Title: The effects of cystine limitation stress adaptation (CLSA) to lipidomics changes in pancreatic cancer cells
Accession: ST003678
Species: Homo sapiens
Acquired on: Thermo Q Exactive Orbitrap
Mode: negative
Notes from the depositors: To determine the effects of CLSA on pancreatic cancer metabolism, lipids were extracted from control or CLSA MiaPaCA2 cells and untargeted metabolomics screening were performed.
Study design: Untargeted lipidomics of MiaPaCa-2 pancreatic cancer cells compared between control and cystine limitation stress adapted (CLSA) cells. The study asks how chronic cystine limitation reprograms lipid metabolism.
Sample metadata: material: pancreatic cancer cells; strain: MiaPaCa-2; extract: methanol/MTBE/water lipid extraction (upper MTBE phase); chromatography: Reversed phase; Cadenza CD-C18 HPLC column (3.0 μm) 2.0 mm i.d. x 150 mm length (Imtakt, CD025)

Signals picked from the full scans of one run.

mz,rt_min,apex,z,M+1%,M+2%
962.768,26.19,9.6e4,-,-,-
989.784,26.19,8.5e4,-,-,-
351.009,26.19,8.0e4,-,-,-
533.261,26.19,6.3e4,-,-,-
160.977,26.19,6.0e4,-,-,-
281.026,26.19,5.7e4,-,-,-
565.050,26.19,5.5e4,-,-,-
533.223,26.19,5.2e4,-,-,-
710.630,26.24,4.6e5,-,-,-
984.696,26.24,2.5e5,-,-,-
968.737,26.24,1.3e5,-,-,-
521.261,26.24,1.1e5,-,-,-
345.120,26.24,9.6e4,-,-,-
483.046,26.24,9.1e4,-,-,-
421.209,26.24,9.1e4,-,-,-
519.027,26.24,8.2e4,-,-,-
307.002,26.24,8.1e4,-,-,-
301.093,26.24,7.7e4,-,-,-
375.203,26.24,7.7e4,-,-,-
275.150,26.24,7.5e4,-,-,-
255.197,26.24,7.5e4,-,-,-
152.036,26.24,6.3e4,-,-,-
520.911,26.24,6.1e4,-,-,-
216.096,26.24,6.0e4,-,-,-
577.594,26.29,1.2e5,1,60,-
391.002,26.29,1.1e5,-,-,-
255.026,26.29,1.0e5,-,-,-
213.016,26.29,8.1e4,-,-,-
549.255,26.29,8.0e4,-,-,-
172.099,26.29,7.1e4,-,-,-
433.049,26.29,7.1e4,-,-,-
459.149,26.29,7.1e4,-,-,-
290.133,26.29,6.7e4,-,-,-
264.992,26.29,6.5e4,-,-,-
961.778,26.29,6.5e4,-,-,-
247.001,26.29,6.4e4,-,-,-
547.239,26.29,6.2e4,-,-,-
349.187,26.29,5.7e4,-,-,-
225.000,26.29,5.7e4,-,-,-
473.005,26.29,5.7e4,-,-,-
503.175,26.29,5.5e4,-,-,-
682.640,26.35,4.4e5,1,43,-
938.696,26.35,2.6e5,-,-,-
405.017,26.35,1.4e5,-,-,-
437.024,26.35,1.1e5,-,-,-
241.072,26.35,7.0e4,-,-,-
385.011,26.35,5.5e4,-,-,-
417.214,26.35,5.5e4,-,-,-
215.166,26.35,5.4e4,-,-,-
394.977,26.41,1.7e5,-,-,-
879.674,26.41,1.4e5,-,-,-
760.628,26.41,1.3e5,-,-,-
313.239,26.41,9.7e4,-,-,-
569.025,26.41,5.6e4,-,-,-
830.618,26.44,3.5e5,-,-,-
239.093,26.44,2.3e5,-,-,-
980.777,26.44,2.1e5,1,90,-
447.028,26.44,8.5e4,-,-,-
233.067,26.44,5.3e4,-,-,-
794.693,26.50,4.4e5,1,59,-
808.617,26.50,4.1e5,-,-,-
809.621,26.50,3.5e5,-,-,-
227.093,26.50,3.1e5,-,-,-
255.124,26.50,1.1e5,-,-,-
609.561,26.50,7.3e4,-,-,-
303.008,26.50,6.4e4,-,-,-
463.040,26.50,6.0e4,-,-,-
497.025,26.50,6.0e4,-,-,-
954.760,26.54,2.5e5,-,-,-
451.039,26.54,1.2e5,-,-,-
361.187,26.54,6.6e4,-,-,-
445.172,26.54,5.3e4,-,-,-
455.014,26.58,1.2e5,-,-,-
213.150,26.58,1.0e5,-,-,-
319.003,26.58,6.8e4,-,-,-
445.209,26.58,6.2e4,-,-,-
373.011,26.63,1.9e5,-,-,-
756.678,26.63,1.3e5,-,-,-
387.167,26.63,1.0e5,-,-,-
449.024,26.63,8.2e4,-,-,-
401.042,26.63,6.5e4,-,-,-
357.000,26.63,6.2e4,-,-,-
930.721,26.69,1.8e5,-,-,-
423.008,26.69,1.0e5,-,-,-
447.188,26.69,9.2e4,-,-,-
385.011,26.69,7.3e4,-,-,-
335.014,26.69,7.2e4,-,-,-
285.135,26.69,6.6e4,-,-,-
521.261,26.69,6.6e4,-,-,-
481.230,26.69,6.4e4,-,-,-
289.012,26.69,5.9e4,-,-,-
291.145,26.69,5.8e4,-,-,-
301.093,26.69,5.5e4,-,-,-
417.018,26.69,5.2e4,-,-,-
144.993,26.74,2.7e5,-,-,-
900.675,26.74,2.6e5,-,-,-
241.011,26.74,2.5e5,-,-,-
1014.795,26.74,1.8e5,-,-,-
176.999,26.74,1.7e5,-,-,-
928.742,26.74,1.6e5,-,-,-
